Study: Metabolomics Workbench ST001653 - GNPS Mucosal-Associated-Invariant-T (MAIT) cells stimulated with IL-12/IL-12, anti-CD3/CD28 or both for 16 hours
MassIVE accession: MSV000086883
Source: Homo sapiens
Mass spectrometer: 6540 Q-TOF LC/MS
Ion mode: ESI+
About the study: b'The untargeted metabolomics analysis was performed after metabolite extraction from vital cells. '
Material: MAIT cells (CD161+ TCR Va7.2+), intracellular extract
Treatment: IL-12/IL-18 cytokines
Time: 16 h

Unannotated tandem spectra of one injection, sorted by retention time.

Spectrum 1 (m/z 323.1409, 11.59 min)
# large (30-100%)
84.0800	110.9768	150.0957	152.9778	168.0685	189.0422	203.8826	218.8393	250.1587	259.9102

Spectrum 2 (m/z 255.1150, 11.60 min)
# large (30-100%)
84.9571	114.1261	136.0186	140.9143	171.0575	177.0915	181.9931	197.0460	197.8005	236.8768

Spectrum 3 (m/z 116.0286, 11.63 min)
# large (30-100%)
62.9801	78.9842	98.0945	103.0069
# medium (10-30%)
71.0840	72.9378
# small (0-10%)
62.9258	63.0086

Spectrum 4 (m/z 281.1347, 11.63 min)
# large (30-100%)
86.9354	87.0980	113.0572	135.0574	165.0824	184.1326	205.0929	221.1331	263.1248	281.1332

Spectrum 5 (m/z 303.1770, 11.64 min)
# large (30-100%)
303.1751
# medium (10-30%)
90.9749	94.0738	95.9631	125.9846	266.8965
# small (0-10%)
80.9467	211.1081	267.0985	270.9807

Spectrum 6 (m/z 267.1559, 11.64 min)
# large (30-100%)
72.9363	251.1246	251.9092
# medium (10-30%)
80.9470	101.0613	113.9606	137.0023	199.0005	220.8837	237.0683

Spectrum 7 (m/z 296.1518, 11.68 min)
# large (30-100%)
90.9772	137.0573	139.0695	142.1617	165.8311	189.8674	191.0369	209.1114	222.2057	250.1560

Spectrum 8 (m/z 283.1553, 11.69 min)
# large (30-100%)
84.9578	89.0594	90.9743	111.0415	123.0413	202.1032
# medium (10-30%)
130.0060	178.9727	212.0762	226.9233

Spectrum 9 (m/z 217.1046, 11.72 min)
# large (30-100%)
71.0498	83.0483	84.9959	85.9445	99.0470	142.1559	169.0990	174.0680
# medium (10-30%)
62.9807	100.9906

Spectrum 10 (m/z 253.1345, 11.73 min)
# large (30-100%)
99.0784	112.0753	127.0411	140.9119	238.2216
# medium (10-30%)
84.9581	179.0552	181.2357	197.1143	208.1283

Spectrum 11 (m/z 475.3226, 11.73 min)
# large (30-100%)
411.7947	475.3233
# medium (10-30%)
162.0223	164.9187	190.0817	343.8061	371.0750	375.1990	427.7675	441.0108

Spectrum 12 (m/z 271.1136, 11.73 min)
# large (30-100%)
83.0113	84.9580	88.0758	90.9747	122.8909	181.0829	181.1302	188.9099	240.1269
# medium (10-30%)
60.0427

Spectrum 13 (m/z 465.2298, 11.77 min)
# large (30-100%)
84.0794	200.9308	334.1951	465.2283
# medium (10-30%)
91.8815	285.0712	309.1536	334.7910	366.9411	372.8283

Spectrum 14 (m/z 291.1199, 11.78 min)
# large (30-100%)
123.1138	150.0661	174.0167	174.9200	202.1060	216.1376	249.1165
# medium (10-30%)
194.0355	208.8124	291.1176

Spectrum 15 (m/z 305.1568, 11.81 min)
# large (30-100%)
305.1540
# medium (10-30%)
207.0645	207.0962
# small (0-10%)
82.9431	111.0794	123.0403	123.1155	157.8738	250.9536	273.1096

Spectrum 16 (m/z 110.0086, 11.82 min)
# large (30-100%)
68.9520	69.9808	78.9932	81.9367	85.9331	96.0792
# medium (10-30%)
68.9330	94.0324	94.0419
# small (0-10%)
96.1141

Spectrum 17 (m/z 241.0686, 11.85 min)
# large (30-100%)
111.1184	117.0124	117.0707	160.9894
# medium (10-30%)
95.1134	133.0995	182.0320	211.9780
# small (0-10%)
117.0502	162.0567

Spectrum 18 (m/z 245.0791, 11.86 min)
# large (30-100%)
84.9588	85.0264	110.0938	111.0787	121.9867
# medium (10-30%)
124.1199	228.1927
# small (0-10%)
110.1314	111.1063

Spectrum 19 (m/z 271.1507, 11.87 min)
# large (30-100%)
67.0535	83.0482	103.9541	151.0776	164.8703	171.0647	188.9080	227.8128	252.9059	257.9785

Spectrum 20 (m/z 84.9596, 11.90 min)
# large (30-100%)
70.0652
# small (0-10%)
70.0995

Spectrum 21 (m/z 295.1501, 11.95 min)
# large (30-100%)
89.0575	126.0884	295.1507
# medium (10-30%)
73.0259	81.0690	85.0635	181.0156	211.0661	238.9402	252.1256

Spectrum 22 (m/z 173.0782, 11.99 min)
# large (30-100%)
72.9358	85.0635	88.0121	92.8999	101.9400	130.1235
# medium (10-30%)
96.9612	102.0164	130.9455	133.0320

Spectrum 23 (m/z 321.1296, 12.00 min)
# large (30-100%)
76.0205	87.0241	114.0368	160.0400	160.9880	194.0399	215.0442	250.9067	263.0854	318.0899

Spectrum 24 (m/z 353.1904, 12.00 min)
# large (30-100%)
185.1623	206.1252	353.1925
# medium (10-30%)
145.0484	145.0765	222.7946	232.8408	294.9148	295.8896	312.9340

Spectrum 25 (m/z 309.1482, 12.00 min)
# large (30-100%)
84.9593	120.0531	138.9652	165.0869	174.0644	220.1480	235.8724	273.9137	277.1406	292.1526

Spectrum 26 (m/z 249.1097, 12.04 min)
# large (30-100%)
80.0222	83.0477	84.9587	105.9625	149.9764	180.9214	202.9256	203.1676	249.1097
# medium (10-30%)
105.0361

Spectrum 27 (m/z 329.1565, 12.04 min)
# large (30-100%)
84.9592	120.9521	133.0847	167.0556	202.1080	225.0198	225.1024	239.0857	245.0413	290.9427

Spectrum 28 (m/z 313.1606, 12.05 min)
# large (30-100%)
67.0154	89.0585	123.0406	151.0698	160.9881	183.0971	186.9103	196.0718	254.9065
# medium (10-30%)
85.0824

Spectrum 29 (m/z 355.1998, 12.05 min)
# large (30-100%)
76.9268	87.0433	116.9986	128.0703	256.1512	274.8807	295.1500	312.1418	334.8969	337.1576

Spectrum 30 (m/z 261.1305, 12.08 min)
# large (30-100%)
261.1282
# medium (10-30%)
84.9579	109.0655	127.9782	129.8808	153.0216	155.0123	188.9032	189.8597	202.1036

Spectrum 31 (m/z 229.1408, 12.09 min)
# large (30-100%)
110.0689	124.0832	155.1257	172.9364	190.9414
# medium (10-30%)
159.0546	225.0720
# small (0-10%)
110.0934

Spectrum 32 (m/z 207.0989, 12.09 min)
# large (30-100%)
73.0640	84.9594	154.0172
# medium (10-30%)
134.8782	138.9630	168.0106	176.9279
# small (0-10%)
76.9066	84.9925	107.0912

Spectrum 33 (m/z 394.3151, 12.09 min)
# large (30-100%)
394.3173
# medium (10-30%)
72.0794	197.0386	202.1099	220.9996	292.9947	301.2116	344.7932	363.7307	378.1534

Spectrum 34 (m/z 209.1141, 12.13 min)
# large (30-100%)
81.9486	108.0316	146.9152	151.0749
# medium (10-30%)
97.9658	152.9794
# small (0-10%)
129.1555	151.1185

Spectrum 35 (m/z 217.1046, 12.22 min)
# large (30-100%)
84.9594	111.8905	112.9889	142.9033	149.0210	155.0710	163.0774	175.0861	177.0894	197.8694

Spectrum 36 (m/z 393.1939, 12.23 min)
# large (30-100%)
84.0463	84.0794	86.9746	174.0223	261.1182	310.8015	335.1736	349.1964	352.0358	363.2113

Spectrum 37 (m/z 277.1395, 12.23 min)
# large (30-100%)
137.9240	147.9972	164.0589	191.1025	202.1560	238.9957
# medium (10-30%)
108.1228	148.0280
# small (0-10%)
148.0471	202.2156

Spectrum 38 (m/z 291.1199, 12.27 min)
# large (30-100%)
134.8813	138.0885	160.1319	168.9829	202.1039	220.8596	275.1192	291.1175
# medium (10-30%)
103.9438	280.3167

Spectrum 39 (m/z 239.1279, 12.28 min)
# large (30-100%)
86.0579	89.0587	135.0787	154.9484	160.1183	172.8580	239.1277
# medium (10-30%)
84.9186	178.9059	208.1287

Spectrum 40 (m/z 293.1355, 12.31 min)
# large (30-100%)
293.1356
# medium (10-30%)
84.9597	114.0130	160.1346
# small (0-10%)
139.0496	153.0542	195.1347	197.8916	205.0427	233.0541

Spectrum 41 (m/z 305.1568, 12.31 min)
# large (30-100%)
305.1573
# small (0-10%)
80.9470	90.9021	99.0457	133.9779	181.0528	215.0410	290.1702	296.8092	300.1450

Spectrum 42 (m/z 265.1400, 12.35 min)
# large (30-100%)
70.0634	99.0418	105.0332	136.9998	166.0963	177.0892	218.9369
# medium (10-30%)
97.1013	125.0940	183.8296

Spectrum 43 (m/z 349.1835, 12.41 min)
# large (30-100%)
349.1823
# medium (10-30%)
207.0998	291.7950	333.1622
# small (0-10%)
154.9149	230.8077	246.0117	262.8200	281.8865	344.8293

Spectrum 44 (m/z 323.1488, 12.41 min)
# large (30-100%)
80.9465	82.9433	97.0277	127.0075	170.1187	189.1234	205.0833	265.0110	291.1550	307.1455

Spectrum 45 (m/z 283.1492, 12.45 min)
# large (30-100%)
95.9657	194.0933	283.1483
# medium (10-30%)
89.0587	131.0723	161.9185	185.0760	199.0238	206.0842

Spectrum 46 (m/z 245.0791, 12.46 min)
# large (30-100%)
131.0359	135.0795	138.9261	157.0612	158.0574	201.0776	203.1051
# medium (10-30%)
82.9774	135.1081
# small (0-10%)
138.9610

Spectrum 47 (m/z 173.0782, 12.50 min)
# large (30-100%)
72.9379	85.9456	96.9385	96.9567	97.9683	100.9320	101.9389	102.9413	103.0141	131.9325

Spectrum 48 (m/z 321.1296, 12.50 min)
# large (30-100%)
82.9805	189.0412	193.0337
# medium (10-30%)
85.0627	124.0427	127.0052	131.9300	234.8468	284.7937	289.1312

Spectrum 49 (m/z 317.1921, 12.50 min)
# large (30-100%)
317.1921
# medium (10-30%)
111.0428	112.0733	141.9565	153.0559	219.0996	263.1124	270.8124
# small (0-10%)
194.8927	285.3341

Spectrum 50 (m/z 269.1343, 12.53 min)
# large (30-100%)
84.9587	95.0450	96.9370	169.0444	204.9060	209.1633	250.9111	269.1306
# medium (10-30%)
78.9453	164.1148

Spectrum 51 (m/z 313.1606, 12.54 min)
# large (30-100%)
83.0105	133.0611	146.0584	165.0845	165.1276	185.0801	198.9030	257.1327
# medium (10-30%)
171.0213	210.1209

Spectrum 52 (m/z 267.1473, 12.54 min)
# large (30-100%)
92.9639	107.0847	113.0196	121.9749	124.0350	159.8931	169.0430	254.1889
# medium (10-30%)
209.0478	234.2277

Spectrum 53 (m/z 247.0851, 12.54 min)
# large (30-100%)
84.9594	97.0292	166.8629	212.9515
# medium (10-30%)
100.9531	113.0273	124.0848	162.8914	201.0741
# small (0-10%)
157.1969

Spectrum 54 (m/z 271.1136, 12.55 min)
# large (30-100%)
109.0741	116.0659	140.9146	143.1036	158.8898	171.0628	176.0019	182.8986	212.9467	241.1016

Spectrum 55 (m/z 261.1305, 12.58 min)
# large (30-100%)
86.9533	261.1294
# medium (10-30%)
84.9598	157.0624	161.0521	174.8772	180.8769	226.9635
# small (0-10%)
156.8876	186.0731

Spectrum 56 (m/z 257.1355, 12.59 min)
# large (30-100%)
67.9339	78.9549	84.9583	85.9634	140.9155	161.0757	198.8906	200.9174	218.9298	257.1338

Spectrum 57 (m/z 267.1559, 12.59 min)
# large (30-100%)
84.9583	149.0979	227.0585	267.1547
# medium (10-30%)
84.0810	142.9447	153.0207	208.9359	209.0440	238.2699

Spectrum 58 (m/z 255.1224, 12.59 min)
# large (30-100%)
67.0162	72.0799	112.0727	121.0599	141.0502	170.9249	179.9889	222.0793	239.2137
# medium (10-30%)
140.9126

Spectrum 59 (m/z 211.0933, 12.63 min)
# large (30-100%)
94.9649	138.9833	139.9616	140.9579	149.8478	150.1029	152.9735	195.0721
# medium (10-30%)
132.0741	198.1125

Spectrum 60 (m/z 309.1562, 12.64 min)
# large (30-100%)
80.9489	103.0749	121.0626	155.0282	160.1329	175.1100	233.1084	247.0629	265.1425	279.1513

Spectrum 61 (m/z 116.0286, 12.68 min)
# large (30-100%)
60.9877	67.9350	76.9276
# small (0-10%)
61.0205	67.9599

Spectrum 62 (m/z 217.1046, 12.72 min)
# large (30-100%)
74.9294	84.9582	93.9750	102.0636	118.9193	119.9221
# medium (10-30%)
84.9759	113.0611	115.0010	136.9267

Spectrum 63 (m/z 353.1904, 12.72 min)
# large (30-100%)
73.0272	79.0143	80.9472	155.0289	168.1353	249.9321	287.7304	304.9487	337.1923
# medium (10-30%)
198.9782

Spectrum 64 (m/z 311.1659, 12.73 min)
# large (30-100%)
67.9003	83.0480	181.1011	200.9837	221.1161	235.8751	251.1535	279.1571	293.1324	311.1640

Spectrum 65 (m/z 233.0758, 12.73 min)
# large (30-100%)
84.9601	101.0592	118.9197	146.9328	158.0462
# medium (10-30%)
186.1814	188.0119	194.9336
# small (0-10%)
84.9826	186.2004

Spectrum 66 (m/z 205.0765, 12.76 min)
# large (30-100%)
84.0444	84.9592	124.0491	124.9656	143.9710	146.0584	166.9585	185.2064
# medium (10-30%)
105.0299	166.9734

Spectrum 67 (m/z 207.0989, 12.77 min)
# large (30-100%)
68.9811	84.9602	91.0516	104.9388	104.9544	123.0662	150.0773
# medium (10-30%)
91.0784	92.0552	149.0226

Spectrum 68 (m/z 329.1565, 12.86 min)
# large (30-100%)
124.0418	134.9847	224.9028	254.0447	299.1478
# medium (10-30%)
149.0952	183.0592	219.1085	309.7537	313.1628

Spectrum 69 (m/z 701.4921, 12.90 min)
# large (30-100%)
701.4936
# small (0-10%)
123.1124	159.1123	294.9335	495.6007	532.9048	593.8900	598.0373	640.2876	653.2585

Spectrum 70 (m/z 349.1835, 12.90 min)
# large (30-100%)
84.9611	90.9752	349.1830
# medium (10-30%)
157.9080	213.8881	270.8637	316.3474	332.1617
# small (0-10%)
214.2032	284.8702

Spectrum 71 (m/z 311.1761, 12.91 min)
# large (30-100%)
86.0585	99.0424	159.0655	160.0768	235.1348	245.8625	279.1574
# medium (10-30%)
123.0381	186.2397	237.2569

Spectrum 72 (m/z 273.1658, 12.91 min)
# large (30-100%)
71.0860	116.0471	116.0678	119.9895	273.1681
# medium (10-30%)
193.9034
# small (0-10%)
197.7917	227.7531

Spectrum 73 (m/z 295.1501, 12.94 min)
# large (30-100%)
90.9762	93.0325	95.0825	123.0430	165.0496	195.9441	222.1458	236.9305	295.1516
# medium (10-30%)
138.0642

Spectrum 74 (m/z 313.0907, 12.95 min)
# large (30-100%)
67.0552	88.0731	99.0434	128.1083	129.9883	159.0654	181.0446	236.9410	254.8694
# medium (10-30%)
207.8336

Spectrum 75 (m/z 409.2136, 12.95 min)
# large (30-100%)
324.1488	409.2162
# medium (10-30%)
107.1007	145.0172	199.0910	239.1257	307.1509	333.1638	351.1728	393.2238

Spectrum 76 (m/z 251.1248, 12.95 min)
# large (30-100%)
112.0824	147.0005	179.1397	212.0630
# medium (10-30%)
69.0368	112.1103	147.0663	191.9030	212.1030	220.8628

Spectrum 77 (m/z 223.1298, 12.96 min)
# large (30-100%)
93.9730	141.9340	143.1573	146.0701	149.0228
# medium (10-30%)
84.9579	97.9427	98.0862	137.9620	179.8928

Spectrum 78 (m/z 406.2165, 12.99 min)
# large (30-100%)
406.2162
# medium (10-30%)
175.1062	251.0868	261.9849	290.7958	304.8048	321.8798	339.1181	340.2856	391.2083

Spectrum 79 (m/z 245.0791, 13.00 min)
# large (30-100%)
84.9585	123.0792	145.0360
# medium (10-30%)
62.9810	216.9283
# small (0-10%)
107.9775	112.1151	123.1268	145.0622	201.2475

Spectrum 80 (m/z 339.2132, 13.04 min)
# large (30-100%)
96.0887	123.0418	212.9762	307.1468	339.2125
# medium (10-30%)
67.0526	93.0683	207.0985	207.1331	296.2156

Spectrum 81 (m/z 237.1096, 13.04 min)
# large (30-100%)
68.0567	84.9579	85.0286	99.0804	124.1640	138.8993	177.8758	194.1518
# medium (10-30%)
179.1039	198.0590

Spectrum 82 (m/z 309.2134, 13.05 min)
# large (30-100%)
95.0850	123.1178	164.9184	181.0808	184.1663	246.8506	251.2111	252.2130	279.1522	291.1440

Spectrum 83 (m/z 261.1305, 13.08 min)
# large (30-100%)
261.1310
# medium (10-30%)
97.0639
# small (0-10%)
96.1245	105.9150	180.8787	180.8938	193.1599	201.1988	202.0679	245.2924

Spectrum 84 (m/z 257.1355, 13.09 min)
# large (30-100%)
80.9465	151.0934	154.1234	198.0295	198.9119	200.9178	209.8808	227.1343	230.2185
# medium (10-30%)
206.1131

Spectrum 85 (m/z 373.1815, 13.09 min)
# large (30-100%)
165.0876	172.0950	198.0966	219.1174	226.1077	248.8841	281.1093	307.1523	373.1778
# medium (10-30%)
279.0763

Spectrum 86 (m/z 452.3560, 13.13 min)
# large (30-100%)
380.1682	437.2120	452.3560
# medium (10-30%)
67.0532	85.0618	99.0435	123.0409	130.1238	165.0871	283.1132

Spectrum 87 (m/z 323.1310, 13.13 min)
# large (30-100%)
83.0848	109.0987	121.0276	123.0407	222.9956	256.9016	277.0965	281.1708	291.1533	323.1356

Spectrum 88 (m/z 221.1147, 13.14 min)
# large (30-100%)
68.0463	85.9638	89.0586	133.9121	149.0230	191.1023
# medium (10-30%)
136.9685	137.9648	138.9655	162.0044

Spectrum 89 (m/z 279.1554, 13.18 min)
# large (30-100%)
70.0660	80.9476
# medium (10-30%)
152.9136	180.8749	199.0510	223.1419	238.0275	263.1965
# small (0-10%)
80.9866	150.0218

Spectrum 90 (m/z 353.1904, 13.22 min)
# large (30-100%)
67.0520	82.9435	90.9752	96.9215	135.0389	353.1883
# medium (10-30%)
80.9468	219.0946	265.9246	324.2113

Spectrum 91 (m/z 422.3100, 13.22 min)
# large (30-100%)
89.0584	422.3094
# medium (10-30%)
73.0832	80.9485	87.0426	97.0680	218.8979	237.8858	335.1421	407.1814

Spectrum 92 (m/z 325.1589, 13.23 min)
# large (30-100%)
71.0490	84.0436	90.9739	151.0719	184.1689	208.9375	294.1723
# medium (10-30%)
154.9016	219.1963	325.1565

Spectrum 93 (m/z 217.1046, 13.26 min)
# large (30-100%)
118.9173	134.9558	136.9287	198.9294	217.1020
# medium (10-30%)
111.0461
# small (0-10%)
85.9525	118.9625	198.9844

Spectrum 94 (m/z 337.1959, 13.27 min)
# large (30-100%)
264.1575	337.1963
# medium (10-30%)
80.0224	128.0648	136.0608	151.0372	217.8653	234.8448	251.1203	279.0891

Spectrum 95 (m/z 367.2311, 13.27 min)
# large (30-100%)
123.0423	137.0686	176.1427
# medium (10-30%)
158.0390	177.0876	207.1301	248.9098	255.1178	294.1829	301.8588

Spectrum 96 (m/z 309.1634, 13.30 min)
# large (30-100%)
309.1653
# medium (10-30%)
167.0662	184.2061	291.1527
# small (0-10%)
109.0989	151.0956	184.1718	233.1100	235.8772	250.9079

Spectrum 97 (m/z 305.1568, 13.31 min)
# large (30-100%)
305.1557
# medium (10-30%)
60.0450	71.0471	101.9683	204.9574	289.1329
# small (0-10%)
150.0893	227.0549	250.1790	263.1562

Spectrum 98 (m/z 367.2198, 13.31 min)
# large (30-100%)
114.9834	123.1152	126.9708	149.0918	172.9269	176.1433	190.0845	294.1844	295.1862	322.0494

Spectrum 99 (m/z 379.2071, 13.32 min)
# large (30-100%)
106.9487	119.0479	159.0641	220.8857	230.9393	256.2265	257.8459	321.1256	363.2076	379.2029

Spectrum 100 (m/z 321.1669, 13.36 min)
# large (30-100%)
188.0725	289.1320	321.1658
# medium (10-30%)
123.0410	147.9830	168.1009	180.8841	186.1833	224.9054	275.9751
